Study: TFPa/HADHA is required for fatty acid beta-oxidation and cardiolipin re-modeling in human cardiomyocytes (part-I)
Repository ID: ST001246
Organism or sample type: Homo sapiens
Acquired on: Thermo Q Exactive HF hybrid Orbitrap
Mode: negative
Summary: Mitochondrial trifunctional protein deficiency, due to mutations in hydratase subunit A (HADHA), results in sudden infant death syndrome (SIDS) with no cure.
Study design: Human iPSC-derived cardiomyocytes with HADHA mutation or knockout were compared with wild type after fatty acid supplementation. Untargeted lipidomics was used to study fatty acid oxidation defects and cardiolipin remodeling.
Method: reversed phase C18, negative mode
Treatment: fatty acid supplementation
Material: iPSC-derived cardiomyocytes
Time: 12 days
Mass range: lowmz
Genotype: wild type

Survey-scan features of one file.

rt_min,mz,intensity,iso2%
1.96,486.3801,1.8e5,-
1.98,413.2912,2.9e5,-
1.98,146.0349,1.4e5,-
1.98,399.2751,1.1e5,-
1.99,212.1334,5.9e5,-
1.99,267.2330,1.3e5,-
2.00,444.4059,1.4e5,-
2.02,212.0189,7.1e5,-
2.02,119.9458,4.6e5,-
2.04,127.0003,6.2e5,-
2.05,568.3621,2.2e5,-
2.06,582.3781,6.7e5,9
2.07,222.9364,1.7e5,-
2.07,212.0162,6.4e5,-
2.09,480.3097,6.2e5,-
2.09,143.0352,1.1e5,-
2.09,413.2910,1.1e5,-
2.10,208.3530,1.2e5,-
2.10,212.9246,1.1e5,-
2.10,215.8961,1.1e5,-
2.12,212.1332,6.0e5,-
2.12,212.0206,6.0e5,-
2.12,119.9458,4.9e5,-
2.14,208.3505,1.3e5,-
2.14,215.8994,1.2e5,-
2.15,143.9903,2.4e5,-
2.15,212.9247,1.4e5,-
2.15,211.2301,1.1e5,-
2.15,108.0191,1.5e5,-
2.15,212.9281,1.5e5,-
2.15,211.2262,1.4e5,-
2.18,304.9400,1.3e5,-
2.18,215.8942,1.1e5,-
2.18,208.3553,1.1e5,-
2.20,133.0396,1.4e5,-
2.21,132.0192,5.3e5,-
2.22,120.0555,5.4e5,-
2.22,304.2574,5.2e5,-
2.22,340.2547,4.4e5,-
2.22,122.0348,2.8e5,-
2.22,326.2391,2.3e5,-
2.22,422.2583,1.3e5,-
2.22,141.0522,1.1e5,-
2.23,130.0399,5.0e5,-
2.23,587.5088,1.4e5,-
2.24,337.2362,6.3e5,-
2.24,301.2385,6.3e5,-
2.24,408.2482,3.6e5,-
2.24,323.2203,3.3e5,-
2.24,514.4920,3.1e5,-
2.24,511.4735,2.2e5,-
2.24,276.8747,1.6e5,-
2.24,491.3598,1.6e5,-
2.24,419.2394,1.8e5,-
2.24,439.3067,1.8e5,-
2.24,344.1354,1.7e5,-
2.24,374.2813,1.5e5,-
2.24,449.3124,1.3e5,-
2.24,298.1302,1.1e5,-
2.24,135.0552,1.0e5,-
2.25,369.2410,1.9e5,-
2.26,109.0395,3.8e5,-
2.26,142.0192,1.9e5,-
2.27,431.1929,1.5e5,-
2.27,496.9732,1.3e5,-
2.29,243.9531,2.4e5,-
2.29,121.9429,1.9e5,-
2.29,118.9683,1.3e5,-
2.30,405.2225,1.0e6,-
2.30,134.8940,4.9e5,-
2.31,212.0967,1.3e5,-
2.32,345.0158,1.1e5,-
2.32,212.1307,7.5e5,-
2.32,143.0352,1.2e5,-
2.33,118.0399,4.7e5,-
2.33,115.0290,1.2e5,-
2.35,119.9458,5.2e5,-
2.35,320.9711,1.1e5,-
2.36,142.0400,2.0e5,-
2.38,143.9904,2.1e5,-
2.38,365.2466,1.2e5,-
2.38,375.2753,5.5e5,-
2.38,498.9704,1.4e5,-
2.39,464.3146,6.7e5,-
2.39,463.0122,1.5e5,-
2.39,368.2470,1.4e5,-
2.39,212.0515,1.2e5,-
2.40,112.9844,2.5e5,-
2.40,110.0348,1.1e5,-
2.41,136.0505,1.3e5,-
2.41,212.0556,2.2e5,-
2.41,198.0587,1.5e5,-
2.42,344.1354,1.8e5,-
2.43,491.3598,1.4e5,-
2.44,173.8280,3.4e5,-
2.45,697.2906,8.0e5,-
2.45,212.0175,7.3e5,-
2.45,181.0086,1.7e5,-
2.45,349.2361,1.4e5,-
2.45,174.0790,1.3e5,-
2.45,917.5486,2.4e5,-
2.45,327.2540,2.3e5,-
2.45,173.8329,1.8e5,-
2.46,115.9195,9.1e5,-
2.46,795.2748,8.8e5,16
2.46,447.1343,3.6e5,-
2.46,363.2516,2.8e5,-
2.46,449.3125,2.0e5,-
2.46,276.8745,1.9e5,-
2.46,684.3061,1.7e5,-
2.46,139.0059,1.6e5,-
2.46,131.0351,1.5e5,-
2.46,653.3019,1.5e5,-
2.46,753.2285,1.2e5,-
2.46,439.3065,1.1e5,-
2.47,116.0242,2.6e5,-
2.47,118.0035,2.0e5,-
2.47,108.0191,1.3e5,-
2.47,102.9307,1.2e5,-
2.48,146.0349,1.5e5,-
2.48,169.0510,1.0e5,-
2.48,141.0522,1.1e5,-
2.50,127.0001,7.8e5,-
2.50,118.0398,5.3e5,-
2.51,456.1823,1.6e5,-
2.51,299.0062,1.4e5,-
2.51,429.1952,1.4e5,-
2.51,220.0197,1.3e5,-
2.51,133.0508,1.2e5,-
2.51,320.9711,1.1e5,-
2.51,433.3355,1.1e5,-
2.52,655.4225,1.3e5,-
2.52,215.8994,1.1e5,-
2.53,148.0506,1.9e5,-
2.53,212.9269,1.6e5,-
2.53,211.2268,1.4e5,-
2.53,208.3503,1.2e5,-
2.53,121.0283,1.1e5,-
2.55,465.3219,2.6e5,-
2.55,451.3066,1.3e5,-
2.55,391.2636,1.2e5,-
2.55,303.2331,1.0e5,-
2.56,401.2909,3.2e5,-
2.57,415.3067,9.8e5,-
2.57,269.2486,7.9e5,-
2.57,212.1328,6.6e5,-
2.57,215.8956,1.1e5,-
2.57,286.9738,1.1e5,-
2.57,212.0204,5.8e5,-
2.58,208.3534,1.1e5,-
2.59,212.9269,2.0e5,-
2.59,211.2272,1.8e5,-
2.62,143.0352,1.1e5,-
2.62,136.8905,2.0e5,-
2.65,127.0001,7.3e5,-
2.65,119.9458,4.9e5,-
2.65,212.0556,2.4e5,-
2.67,212.0152,5.2e5,-
2.69,142.0192,2.0e5,-
2.69,415.3067,7.8e5,-
2.69,401.2910,2.3e5,-
2.70,211.2271,1.0e5,-
2.71,123.0552,1.3e5,-
2.74,465.3043,1.5e5,-
2.74,116.9333,1.4e5,-
2.74,188.9709,1.2e5,-
2.77,132.0192,6.0e5,-
2.77,134.8935,5.8e5,-
2.77,242.1759,4.9e5,-
2.77,122.0348,2.3e5,-
2.77,357.2801,1.1e5,-
2.79,313.0784,1.8e5,-
2.79,223.0278,1.2e5,-
2.79,232.9652,1.1e5,-
2.80,239.0593,4.7e5,-
2.80,143.9904,2.1e5,-
2.83,122.0348,2.4e5,-
2.83,118.9683,1.2e5,-
2.83,141.0521,1.0e5,-
2.85,395.2955,2.7e5,-
2.86,212.0209,5.4e5,-
2.86,136.8906,1.8e5,-
2.87,127.0004,7.9e5,-
2.87,243.9531,2.5e5,-
2.89,212.0967,1.3e5,-
2.90,212.0148,4.2e5,-
2.90,473.3060,2.6e5,-
2.91,121.9428,2.1e5,-
2.91,156.0557,1.8e5,-
2.91,171.1017,1.2e5,-
2.92,242.1760,7.7e5,-
2.92,157.1224,6.9e5,-
2.92,284.9905,1.0e5,-
2.93,333.2800,1.8e5,-
2.93,137.0345,1.4e5,-
2.93,134.0712,1.3e5,-
2.94,212.1299,7.6e5,-
2.94,246.9811,3.7e5,-
2.94,142.0192,2.9e5,-
2.94,492.3619,2.1e5,-
